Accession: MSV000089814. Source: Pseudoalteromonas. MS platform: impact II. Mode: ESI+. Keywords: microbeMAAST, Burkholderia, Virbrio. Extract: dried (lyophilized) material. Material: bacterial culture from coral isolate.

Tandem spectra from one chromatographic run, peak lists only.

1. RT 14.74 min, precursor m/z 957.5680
peak_list = [(139.087,8),(173.096,11),(183.077,9),(461.280,7),(475.259,7),(476.262,8),(477.275,55),(478.278,21),(479.290,100),(480.294,33)]

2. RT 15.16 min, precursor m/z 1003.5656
peak_list = [(86.096,14),(226.119,8),(297.108,6),(389.181,6),(511.280,5),(517.238,5),(772.462,7),(772.963,5),(813.340,7),(1003.563,100)]

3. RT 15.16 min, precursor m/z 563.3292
peak_list = [(245.151,21),(309.089,4),(545.301,5),(561.314,5),(563.332,100)]

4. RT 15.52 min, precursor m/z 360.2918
peak_list = [(124.087,11),(151.061,9),(164.070,14),(178.086,5),(197.082,9),(360.290,100)]

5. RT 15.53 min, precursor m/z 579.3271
peak_list = [(219.136,4),(341.137,6),(409.198,45),(410.203,8),(579.324,100)]

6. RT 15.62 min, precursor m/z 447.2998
peak_list = [(122.060,5),(136.075,5),(173.096,5),(302.248,37),(303.253,5),(312.232,18),(330.243,55),(331.247,11),(447.300,100)]

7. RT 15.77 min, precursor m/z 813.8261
peak_list = [(86.096,22),(147.076,9),(244.129,100),(245.132,15),(355.233,5),(357.212,9),(477.263,7),(595.350,5),(630.870,5),(813.828,44)]

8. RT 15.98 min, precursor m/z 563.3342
peak_list = [(216.039,2),(231.062,7),(355.260,9),(561.317,16),(563.333,100)]

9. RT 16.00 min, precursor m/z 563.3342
peak_list = [(216.040,3),(231.062,9),(257.077,2),(355.259,10),(356.264,3),(561.318,12),(563.332,100)]

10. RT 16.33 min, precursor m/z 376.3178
peak_list = [(124.087,4),(150.056,6),(164.034,3),(374.268,14),(374.308,8),(376.319,100)]

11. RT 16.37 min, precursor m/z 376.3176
peak_list = [(164.070,5),(374.268,9),(374.306,16),(376.318,100)]

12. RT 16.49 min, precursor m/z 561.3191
peak_list = [(93.030,2),(257.078,3),(561.318,100)]

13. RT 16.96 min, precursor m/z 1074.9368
peak_list = [(86.096,6),(147.076,14),(248.125,24),(764.466,6),(764.963,7),(821.005,7),(821.506,9),(913.068,7),(1074.938,100)]

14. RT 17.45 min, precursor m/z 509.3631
peak_list = [(95.086,4),(109.100,4),(121.102,5),(164.035,6),(197.081,100),(198.083,11),(237.113,5),(475.258,3),(493.269,8),(509.360,9)]

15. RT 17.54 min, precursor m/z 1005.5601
peak_list = [(86.095,14),(134.095,10),(477.273,38),(478.279,11),(479.286,9),(997.895,15),(998.232,25),(998.567,17),(998.900,12),(1005.559,100)]

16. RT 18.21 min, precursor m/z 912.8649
peak_list = [(86.096,15),(134.096,8),(147.075,5),(310.141,7),(622.866,7),(912.865,100)]

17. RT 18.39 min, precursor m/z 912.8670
peak_list = [(86.096,15),(134.096,8),(147.077,5),(905.530,7),(905.875,8),(912.863,100)]

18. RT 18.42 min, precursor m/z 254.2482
peak_list = [(83.087,12),(103.075,40),(254.248,100)]

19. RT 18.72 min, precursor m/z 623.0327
peak_list = [(331.956,26),(393.972,40),(413.976,24),(415.971,20),(455.988,32),(475.993,31),(477.991,45),(540.005,69),(558.018,27),(623.031,100)]

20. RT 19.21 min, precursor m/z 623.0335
peak_list = [(331.955,25),(393.972,46),(413.976,24),(415.972,22),(455.990,32),(475.995,38),(477.988,44),(540.007,91),(558.017,31),(623.031,100)]

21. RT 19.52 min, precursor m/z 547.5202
peak_list = [(95.086,3),(210.186,100),(211.189,13),(227.213,16),(547.521,24)]

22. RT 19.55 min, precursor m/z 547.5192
peak_list = [(95.086,3),(210.185,100),(211.189,11),(227.212,20),(547.518,29)]

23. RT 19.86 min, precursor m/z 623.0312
peak_list = [(331.955,30),(351.962,20),(393.970,29),(413.978,26),(455.987,21),(475.993,30),(477.989,37),(540.007,81),(558.017,28),(623.031,100)]

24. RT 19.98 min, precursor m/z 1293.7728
peak_list = [(226.119,14),(407.194,100),(408.197,21),(520.276,8),(591.317,4),(1293.776,86)]

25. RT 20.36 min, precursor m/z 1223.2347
peak_list = [(244.129,65),(245.132,8),(357.212,12),(975.561,5),(1044.631,5),(1045.129,6),(1212.247,5),(1223.230,100)]

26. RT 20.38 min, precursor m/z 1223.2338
peak_list = [(244.129,69),(245.132,7),(357.214,10),(975.561,5),(1044.622,6),(1045.125,7),(1212.241,5),(1212.740,4),(1223.232,100)]

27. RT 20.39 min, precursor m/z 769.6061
peak_list = [(140.071,5),(158.081,54),(311.257,7),(769.609,100)]

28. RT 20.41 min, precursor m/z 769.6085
peak_list = [(140.072,6),(158.081,46),(187.108,5),(769.609,100)]

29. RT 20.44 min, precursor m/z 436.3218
peak_list = [(226.087,6),(227.094,5),(240.102,10),(254.118,5),(436.321,100)]

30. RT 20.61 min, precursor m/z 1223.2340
peak_list = [(244.129,65),(245.131,9),(357.212,12),(376.223,3),(975.559,5),(1045.128,4),(1045.629,4),(1212.237,5),(1212.745,4),(1223.232,100)]

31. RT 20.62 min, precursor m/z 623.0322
peak_list = [(331.954,26),(351.959,21),(393.971,39),(413.977,21),(455.990,23),(475.994,30),(477.989,35),(540.005,76),(558.018,25),(623.032,100)]

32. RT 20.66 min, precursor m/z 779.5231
peak_list = [(158.082,10),(197.081,7),(779.521,100)]

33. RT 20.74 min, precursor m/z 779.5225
peak_list = [(158.083,7),(197.082,5),(779.522,100)]

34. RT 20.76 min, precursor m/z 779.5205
peak_list = [(158.082,4),(197.081,5),(779.522,100)]

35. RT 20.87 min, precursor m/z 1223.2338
peak_list = [(244.129,67),(245.132,9),(357.213,10),(376.224,3),(450.232,3),(731.433,4),(975.560,4),(1045.131,5),(1212.740,4),(1223.232,100)]

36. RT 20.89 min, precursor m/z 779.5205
peak_list = [(197.081,3),(779.520,100)]

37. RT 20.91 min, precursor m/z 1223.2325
peak_list = [(244.129,100),(245.132,12),(357.213,16),(358.214,4),(376.223,4),(450.232,4),(975.561,4),(1045.127,5),(1212.249,4),(1223.232,95)]

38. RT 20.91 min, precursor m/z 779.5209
peak_list = [(197.081,4),(779.521,100)]

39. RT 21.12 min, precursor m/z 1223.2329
peak_list = [(244.129,60),(245.133,8),(357.214,14),(358.217,3),(376.220,2),(450.236,3),(1044.627,6),(1045.129,4),(1212.242,4),(1223.233,100)]

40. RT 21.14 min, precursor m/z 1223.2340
peak_list = [(244.129,63),(245.131,9),(357.213,13),(862.477,3),(975.557,5),(1044.627,4),(1045.130,6),(1045.629,4),(1212.242,3),(1223.232,100)]

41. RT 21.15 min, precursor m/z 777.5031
peak_list = [(173.093,5),(197.081,6),(777.506,100)]

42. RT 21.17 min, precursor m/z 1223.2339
peak_list = [(244.129,74),(245.132,9),(357.212,13),(975.560,5),(1044.628,6),(1045.133,6),(1212.242,5),(1212.745,4),(1223.231,100)]

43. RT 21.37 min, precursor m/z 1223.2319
peak_list = [(244.130,66),(245.132,9),(357.215,12),(450.229,4),(974.565,5),(1044.626,6),(1045.135,6),(1223.232,100)]

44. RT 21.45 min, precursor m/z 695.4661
peak_list = [(272.101,5),(283.283,6),(695.464,100)]

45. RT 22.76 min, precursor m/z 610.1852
peak_list = [(73.047,88),(147.066,34),(149.045,44),(221.085,47),(239.095,38),(267.000,35),(285.010,45),(299.062,35),(355.070,100),(610.183,71)]

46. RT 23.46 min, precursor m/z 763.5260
peak_list = [(101.071,39),(173.092,4),(272.100,3),(763.525,100)]

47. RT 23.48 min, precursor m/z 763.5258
peak_list = [(101.071,19),(173.094,3),(197.080,2),(257.080,2),(272.102,3),(763.527,100)]

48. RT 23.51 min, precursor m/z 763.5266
peak_list = [(101.071,11),(173.094,5),(218.055,1),(257.079,4),(272.102,4),(325.141,1),(340.164,2),(763.525,100)]

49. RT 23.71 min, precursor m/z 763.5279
peak_list = [(173.093,4),(257.078,3),(272.102,4),(763.526,100)]

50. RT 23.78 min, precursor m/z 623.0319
peak_list = [(289.943,29),(331.955,39),(393.970,58),(413.977,37),(455.988,38),(475.994,38),(477.991,64),(540.007,91),(558.018,34),(623.033,100)]

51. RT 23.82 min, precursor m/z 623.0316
peak_list = [(331.955,23),(351.961,23),(393.970,49),(415.974,27),(455.989,32),(475.996,29),(477.991,45),(540.007,74),(558.019,25),(623.032,100)]

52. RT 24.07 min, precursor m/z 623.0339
peak_list = [(331.954,25),(393.971,44),(413.978,31),(415.973,25),(455.988,27),(475.994,37),(477.991,45),(540.008,72),(558.015,29),(623.032,100)]

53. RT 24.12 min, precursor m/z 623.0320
peak_list = [(331.954,34),(393.971,42),(413.975,25),(415.972,24),(455.986,30),(475.994,31),(477.988,57),(540.006,90),(558.016,30),(623.031,100)]

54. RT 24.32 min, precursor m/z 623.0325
peak_list = [(331.954,30),(393.971,28),(413.977,26),(415.972,18),(455.988,26),(475.996,32),(477.989,39),(540.006,75),(558.018,26),(623.032,100)]

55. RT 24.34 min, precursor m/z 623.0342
peak_list = [(331.953,28),(393.970,53),(413.975,29),(415.974,28),(455.988,32),(475.993,36),(477.990,51),(540.006,88),(558.016,30),(623.030,100)]

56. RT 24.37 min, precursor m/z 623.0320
peak_list = [(331.953,27),(351.961,19),(393.970,42),(413.976,27),(455.987,32),(475.993,33),(477.990,54),(540.007,87),(558.016,27),(623.031,100)]

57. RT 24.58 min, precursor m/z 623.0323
peak_list = [(331.955,28),(393.971,36),(413.978,23),(415.973,19),(455.988,24),(475.994,24),(477.990,40),(540.007,66),(558.017,26),(623.032,100)]

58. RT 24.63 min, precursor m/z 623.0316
peak_list = [(289.942,25),(331.954,38),(393.970,54),(413.978,30),(455.989,35),(475.994,37),(477.989,44),(540.007,90),(558.016,38),(623.031,100)]

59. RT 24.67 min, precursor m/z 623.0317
peak_list = [(331.955,23),(393.972,49),(413.977,29),(415.973,25),(455.987,33),(475.995,33),(477.990,48),(540.006,87),(558.017,31),(623.032,100)]

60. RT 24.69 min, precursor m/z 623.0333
peak_list = [(331.954,30),(393.971,43),(413.977,32),(415.972,23),(455.988,30),(475.996,28),(477.990,45),(540.006,78),(558.017,30),(623.032,100)]

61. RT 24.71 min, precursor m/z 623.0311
peak_list = [(331.954,25),(393.972,37),(413.976,27),(415.972,22),(455.988,26),(475.993,32),(477.989,40),(540.006,81),(558.017,30),(623.031,100)]

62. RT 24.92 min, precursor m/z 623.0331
peak_list = [(331.954,26),(393.971,34),(413.976,22),(415.972,23),(455.987,26),(475.995,29),(477.989,39),(540.008,72),(558.017,29),(623.031,100)]

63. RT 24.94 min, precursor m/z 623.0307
peak_list = [(331.955,25),(393.972,39),(413.979,20),(415.973,17),(455.990,21),(475.995,35),(477.991,39),(540.007,80),(558.017,28),(623.032,100)]

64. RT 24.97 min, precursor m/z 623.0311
peak_list = [(331.954,25),(393.970,33),(413.976,26),(415.973,20),(455.988,31),(475.994,32),(477.989,41),(540.006,73),(558.017,28),(623.030,100)]

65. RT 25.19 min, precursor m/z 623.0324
peak_list = [(289.945,21),(331.955,21),(393.971,27),(413.980,24),(455.988,23),(475.996,23),(477.991,36),(540.007,71),(558.017,25),(623.031,100)]

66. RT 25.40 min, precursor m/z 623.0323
peak_list = [(331.954,42),(393.970,62),(413.976,39),(415.974,35),(455.988,32),(475.992,37),(477.992,60),(540.006,92),(558.019,41),(623.031,100)]

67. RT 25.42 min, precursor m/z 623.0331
peak_list = [(289.942,22),(331.953,22),(393.969,41),(413.977,24),(455.989,26),(475.994,25),(477.989,38),(540.007,73),(558.018,26),(623.033,100)]

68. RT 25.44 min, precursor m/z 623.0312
peak_list = [(331.955,30),(393.972,36),(413.975,19),(415.973,21),(455.989,26),(475.997,25),(477.990,48),(540.006,69),(558.017,24),(623.033,100)]

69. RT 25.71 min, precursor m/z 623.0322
peak_list = [(289.945,23),(331.953,26),(393.971,39),(413.977,32),(455.987,34),(475.993,35),(477.990,47),(540.006,92),(558.016,33),(623.032,100)]

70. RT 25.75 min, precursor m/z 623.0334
peak_list = [(331.955,27),(351.958,19),(393.972,34),(413.977,25),(455.987,33),(475.994,39),(477.989,33),(540.005,85),(558.016,32),(623.031,100)]

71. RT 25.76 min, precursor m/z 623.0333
peak_list = [(331.955,25),(393.970,38),(413.976,22),(415.973,20),(455.987,21),(475.994,27),(477.990,33),(540.006,69),(558.018,28),(623.033,100)]

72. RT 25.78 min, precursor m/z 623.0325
peak_list = [(331.957,29),(393.971,30),(413.976,29),(455.987,27),(475.992,27),(477.991,38),(540.006,79),(558.019,28),(623.032,100)]
